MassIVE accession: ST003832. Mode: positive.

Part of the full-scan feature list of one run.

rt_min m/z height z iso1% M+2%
9.17 147.077 8.4e6 1 10 17
9.17 102.068 4.5e6 1 5 -
9.17 132.065 3.4e6 - - -
9.19 664.115 6.7e6 1 25 12
9.22 171.076 1.2e7 1 9 1
9.22 130.055 2.0e6 1 8 81
9.22 130.043 8.4e5 - - -
9.22 848.132 4.9e5 - - -
9.24 148.027 8.9e5 - - -
9.29 141.018 1.7e6 - - -
9.31 133.061 6.6e7 1 0 1
9.31 134.064 3.3e6 1 16 -
9.31 493.110 1.3e6 1 19 -
9.31 74.023 6.9e5 - - -
9.34 233.076 8.3e6 1 7 1
9.34 87.055 4.5e6 1 5 -
9.34 116.034 2.6e6 1 4 -
9.34 134.058 1.5e6 - - -
9.34 368.081 9.0e5 - - -
9.34 394.078 6.5e5 - - -
9.36 131.118 2.3e6 1 13 -
9.36 293.097 8.1e5 1 12 -
9.36 420.106 4.9e5 - - -
9.39 177.039 1.5e7 1 7 2
9.39 423.110 6.2e6 1 16 4
9.39 199.021 3.0e6 1 7 -
9.39 141.018 2.6e6 1 7 -
9.39 104.071 2.4e6 1 5 -
9.39 118.086 2.1e6 - - -
9.39 194.066 2.0e6 - - -
9.39 129.018 1.6e6 - - -
9.39 95.013 1.1e6 - - -
9.39 174.040 8.0e5 - - -
9.39 237.006 7.3e5 - - -
9.41 361.056 1.1e7 1 14 4
9.41 131.053 5.8e6 - - -
9.41 360.060 2.7e6 - - -
9.41 191.066 2.2e6 1 7 -
9.41 382.042 2.1e6 - - -
9.41 377.087 1.4e6 - - -
9.41 192.050 1.3e6 - - -
9.41 255.016 1.1e6 - - -
9.41 251.069 1.0e6 - - -
9.41 743.089 8.0e5 1 28 -
9.41 435.019 5.3e5 1 24 -
9.41 373.037 4.9e5 - - -
9.41 430.064 4.8e5 - - -
9.44 378.083 4.8e6 1 14 3
9.44 76.039 9.6e5 - - -
9.44 263.087 5.3e5 - - -
9.46 141.018 2.5e6 1 7 -
9.46 276.998 9.3e5 - - -
9.48 383.038 8.6e6 1 15 3
9.48 76.039 4.4e6 1 2 -
9.48 131.118 3.2e6 - - -
9.48 224.076 1.3e6 1 8 -
9.48 399.012 9.7e5 1 15 -
9.48 79.043 8.3e5 - - -
9.48 213.048 6.9e5 - - -
9.48 190.071 5.5e5 - - -
9.48 166.071 5.1e5 - - -
9.48 375.040 4.9e5 - - -
9.48 144.982 4.8e5 - - -
9.48 114.091 4.8e5 - - -
9.48 416.067 4.7e5 1 26 25
9.51 162.076 1.7e6 1 8 -
9.51 88.039 1.3e6 - - -
9.51 83.060 5.3e5 - - -
9.53 308.090 8.0e7 1 11 4
9.53 106.050 1.7e7 1 3 1
9.53 110.057 4.6e6 - - -
9.53 311.095 1.0e6 - - -
9.53 466.099 8.1e5 - - -
9.53 180.087 6.9e5 - - -
9.53 76.021 5.7e5 - - -
9.53 233.059 5.3e5 - - -
9.53 436.088 4.8e5 1 34 -
9.56 216.063 1.9e6 - - -
9.56 179.048 8.6e5 - - -
9.58 330.072 3.1e6 1 8 -
9.58 508.110 1.9e6 1 14 -
9.58 148.054 1.4e6 - - -
9.58 148.052 8.1e5 - - -
9.61 102.055 1.0e7 1 4 -
9.61 399.144 5.2e6 1 17 48
9.61 130.045 8.2e5 - - -
9.61 252.107 6.6e5 - - -
9.61 338.119 5.8e5 - - -
9.61 130.010 5.0e5 - - -
9.63 148.060 2.4e8 1 0 1
9.63 149.064 1.4e7 1 2 1
9.63 84.044 1.3e7 1 5 -
9.63 154.074 4.3e6 - - -
9.63 149.058 2.4e6 - - -
9.63 136.064 9.5e5 - - -
9.66 131.053 6.9e6 - - -
9.66 131.034 1.2e6 - - -
9.66 185.071 1.1e6 - - -
9.66 184.006 1.1e6 - - -
9.66 513.139 7.5e5 - - -
9.68 102.055 9.7e6 - - -
9.68 491.157 1.3e6 1 18 -
9.68 148.065 1.2e6 - - -
9.68 184.138 1.1e6 - - -
9.70 184.087 5.5e5 - - -
9.70 86.096 4.9e5 - - -
9.75 184.073 4.5e8 1 5 1
9.75 131.053 4.8e6 - - -
9.75 206.055 3.9e6 1 6 -
9.75 125.000 2.0e6 - - -
9.75 389.121 1.6e6 1 12 -
9.75 185.071 1.5e6 - - -
9.75 98.984 7.7e5 - - -
9.75 550.205 6.0e5 - - -
9.78 367.139 4.7e7 1 10 2
9.78 427.105 7.0e5 1 21 -
9.83 118.086 1.9e6 1 8 -
9.83 395.160 9.2e5 - - -
9.85 161.128 6.7e5 - - -
9.85 222.029 6.0e5 - - -
9.88 263.087 1.3e6 1 14 -
9.92 262.050 5.2e6 - - -
9.92 134.045 4.6e6 1 5 -
9.92 139.055 8.7e5 - - -
9.95 88.039 5.6e5 - - -
10.02 173.021 6.0e5 - - -
10.10 118.086 2.5e6 - - -
10.12 166.071 1.5e7 1 5 1
10.12 428.036 2.3e6 1 10 49
10.15 84.044 1.1e6 - - -
10.17 250.092 2.3e6 1 9 -
10.25 245.113 7.5e5 1 10 -
10.25 104.107 7.2e5 - - -
10.27 608.089 1.3e6 - - -
10.30 609.086 1.6e6 1 58 13
10.30 191.066 1.1e6 1 8 -
10.30 204.086 8.4e5 1 7 6
10.30 205.083 5.3e5 1 10 -
10.35 293.097 9.8e6 1 11 2
10.35 265.103 5.9e5 1 11 -
10.35 230.066 5.0e5 1 11 -
10.42 249.045 3.7e6 - - -
10.42 275.087 6.9e5 1 9 -
10.45 118.086 2.2e6 - - -
10.45 231.097 8.9e5 1 10 -
10.45 84.044 5.7e5 1 5 -
10.67 263.123 7.6e6 1 11 1
10.73 223.075 7.0e5 - - -
10.75 203.053 7.9e5 1 7 -
11.05 570.998 9.9e5 1 28 58
11.08 136.062 1.9e6 - - -
11.08 529.971 1.0e6 1 28 59
11.10 508.003 1.1e7 1 14 46
11.13 212.095 8.9e6 1 7 4
11.13 130.050 7.8e6 1 5 -
11.13 148.073 3.0e6 - - -
11.13 131.047 9.4e5 - - -
11.13 132.066 6.7e5 - - -
11.13 210.061 6.0e5 1 7 -
11.13 258.110 5.9e5 - - -
11.13 203.066 4.9e5 - - -
11.15 138.056 1.2e6 1 6 -
11.15 737.993 9.3e5 1 39 65
11.18 585.086 6.7e5 1 19 -
11.20 291.129 6.8e5 1 9 -
11.20 406.006 6.5e5 1 13 -
11.20 405.009 4.8e5 - - -
11.20 584.088 4.7e5 - - -
11.23 226.056 6.4e6 1 7 1
11.23 334.076 6.4e5 1 14 -
11.30 442.063 1.2e6 1 15 4
11.35 231.011 3.2e6 - - -
11.38 134.045 3.5e6 1 5 -
11.38 104.071 5.1e5 - - -
11.40 178.048 3.1e6 1 5 1
11.40 177.051 1.9e6 1 6 8
11.43 200.030 1.3e6 1 5 -
11.45 199.033 7.9e5 1 4 9
11.45 427.095 6.2e5 1 14 9
11.50 709.790 5.4e5 - - -
11.53 305.097 5.8e6 1 12 2
11.53 327.079 2.9e6 1 11 2
11.53 277.103 2.3e6 1 10 2
11.55 343.053 5.2e5 1 14 -
11.60 710.077 6.8e5 - - -
11.63 709.933 7.2e5 1 7 -
11.63 246.985 6.2e5 - - -
11.63 710.220 5.9e5 - - -
11.63 447.018 5.3e5 1 15 5
11.68 181.008 4.7e5 - - -
11.73 293.102 9.1e5 1 9 -
11.78 340.081 2.6e6 1 11 4
11.96 635.141 1.0e6 1 26 10
11.98 613.158 8.8e6 1 25 10
11.98 619.166 1.9e6 1 20 10
11.98 188.176 7.2e5 1 11 -
12.19 502.999 1.3e6 1 12 3
12.19 485.973 1.2e6 1 13 4
12.19 502.002 7.3e5 - - -
12.19 484.976 7.0e5 - - -
